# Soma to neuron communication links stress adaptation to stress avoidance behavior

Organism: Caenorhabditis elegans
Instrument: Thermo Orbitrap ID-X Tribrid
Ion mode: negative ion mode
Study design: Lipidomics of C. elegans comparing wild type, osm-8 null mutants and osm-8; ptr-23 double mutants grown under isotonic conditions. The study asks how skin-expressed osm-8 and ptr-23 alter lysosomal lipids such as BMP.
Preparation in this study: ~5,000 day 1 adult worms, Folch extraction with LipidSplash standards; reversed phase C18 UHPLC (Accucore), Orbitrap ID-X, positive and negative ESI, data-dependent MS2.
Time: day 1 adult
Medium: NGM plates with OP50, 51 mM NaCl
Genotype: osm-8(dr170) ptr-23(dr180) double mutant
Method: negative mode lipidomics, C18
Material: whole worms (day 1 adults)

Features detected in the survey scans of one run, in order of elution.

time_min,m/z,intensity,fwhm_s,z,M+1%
8.41,876.5751,1.1e5,9,1,52
8.41,695.4650,6.5e4,6,-,-
8.41,603.3021,4.5e4,14,-,-
8.43,707.4653,1.2e5,8,-,-
8.43,750.5069,9.9e4,8,1,57
8.43,549.2552,5.9e4,24,-,-
8.43,563.3072,5.2e4,34,-,-
8.43,321.1918,4.8e4,11,-,-
8.46,970.5776,3.0e5,15,1,58
8.46,577.2329,2.9e5,9,1,33
8.46,637.2539,1.9e5,9,1,54
8.46,684.4603,1.7e5,8,1,48
8.46,891.5500,6.1e4,15,-,-
8.46,305.2485,4.5e4,41,-,-
8.48,874.5594,1.2e5,15,1,57
8.48,792.5180,5.8e4,11,-,-
8.48,439.3061,4.8e4,12,-,-
8.51,762.5283,4.0e5,12,1,41
8.51,313.0783,2.9e5,9,-,-
8.51,314.0776,7.2e4,6,-,-
8.51,337.3111,6.6e4,9,-,-
8.53,758.5334,1.6e5,11,1,47
8.53,297.0470,7.9e4,9,-,-
8.53,972.5836,7.1e4,12,-,-
8.53,281.1758,5.6e4,56,-,-
8.53,483.3324,5.0e4,50,-,-
8.53,478.2373,4.6e4,192,-,-
8.56,469.3896,1.8e5,9,-,-
8.56,883.5310,1.6e5,8,1,58
8.56,448.2267,7.0e4,102,-,-
8.56,559.3485,5.8e4,69,-,-
8.56,497.3843,5.2e4,12,-,-
8.58,396.2177,9.9e4,8,-,-
8.58,841.5689,8.5e4,35,-,-
8.58,770.4971,7.6e4,6,-,-
8.58,758.4971,6.7e4,6,-,-
8.58,389.2542,4.7e4,17,-,-
8.61,648.4453,1.5e5,8,-,-
8.61,376.1691,6.0e4,531,-,-
8.63,796.5123,1.3e5,12,1,58
8.63,672.4600,1.3e5,9,-,-
8.63,882.5464,1.0e5,8,-,-
8.63,476.2579,5.9e4,93,-,-
8.63,253.1808,4.7e4,131,-,-
8.63,270.2518,4.7e4,44,-,-
8.66,839.4402,1.8e5,12,1,65
8.66,709.4809,1.1e5,14,-,-
8.66,778.5020,6.7e4,8,-,-
8.66,716.4864,5.6e4,11,-,-
8.66,274.1013,4.9e4,15,-,-
8.68,721.4809,1.2e5,8,-,-
8.68,671.4652,7.8e4,6,-,-
8.68,545.3329,4.7e4,34,-,-
8.71,261.1706,5.0e4,228,-,-
8.71,301.0928,4.4e4,24,-,-
8.74,710.4757,2.7e5,11,1,40
8.74,323.1499,4.7e4,43,-,-
8.76,946.5776,1.5e5,9,1,53
8.76,395.3163,6.5e4,433,-,-
8.76,349.1865,6.2e4,202,-,-
8.76,759.4966,6.1e4,15,-,-
8.76,453.3583,4.7e4,15,-,-
8.76,457.3168,4.5e4,27,-,-
8.79,859.5327,1.1e5,8,-,-
8.79,367.3579,8.8e4,49,-,-
8.79,411.2385,5.1e4,23,-,-
8.81,637.2539,3.5e5,11,1,50
8.81,577.2329,3.3e5,9,1,39
8.81,719.4863,5.7e4,12,-,-
8.81,289.9926,5.4e4,55,-,-
8.81,577.3229,5.1e4,91,-,-
8.81,416.2368,5.1e4,155,-,-
8.81,353.3059,4.8e4,14,-,-
8.81,471.3324,4.6e4,62,-,-
8.81,353.2330,4.6e4,17,-,-
8.81,633.3490,4.5e4,14,-,-
8.84,932.5624,2.8e5,17,1,48
8.84,645.2955,1.8e5,14,1,42
8.84,737.4958,5.4e4,6,-,-
8.84,382.3405,5.0e4,14,-,-
8.84,415.3062,4.6e4,34,-,-
8.86,836.5440,1.5e5,11,1,61
8.86,479.3739,9.7e4,23,-,-
8.86,311.2591,8.4e4,364,-,-
8.86,483.3688,6.0e4,26,-,-
8.86,814.5381,5.8e4,6,-,-
8.86,485.3119,5.5e4,23,-,-
8.86,589.3592,4.7e4,34,-,-
8.89,822.5283,1.1e5,9,-,-
8.89,497.3482,4.9e4,14,-,-
8.89,461.3118,4.5e4,12,-,-
8.91,473.3845,7.6e4,8,-,-
8.91,853.5345,6.5e4,17,-,-
8.91,551.2707,5.5e4,73,-,-
8.91,503.2134,5.2e4,6,-,-
8.91,393.1762,4.6e4,43,-,-
8.91,273.9786,4.4e4,11,-,-
8.94,760.5491,2.9e5,8,1,38
8.94,545.2965,7.2e4,411,-,-
8.94,337.2362,4.9e4,34,-,-
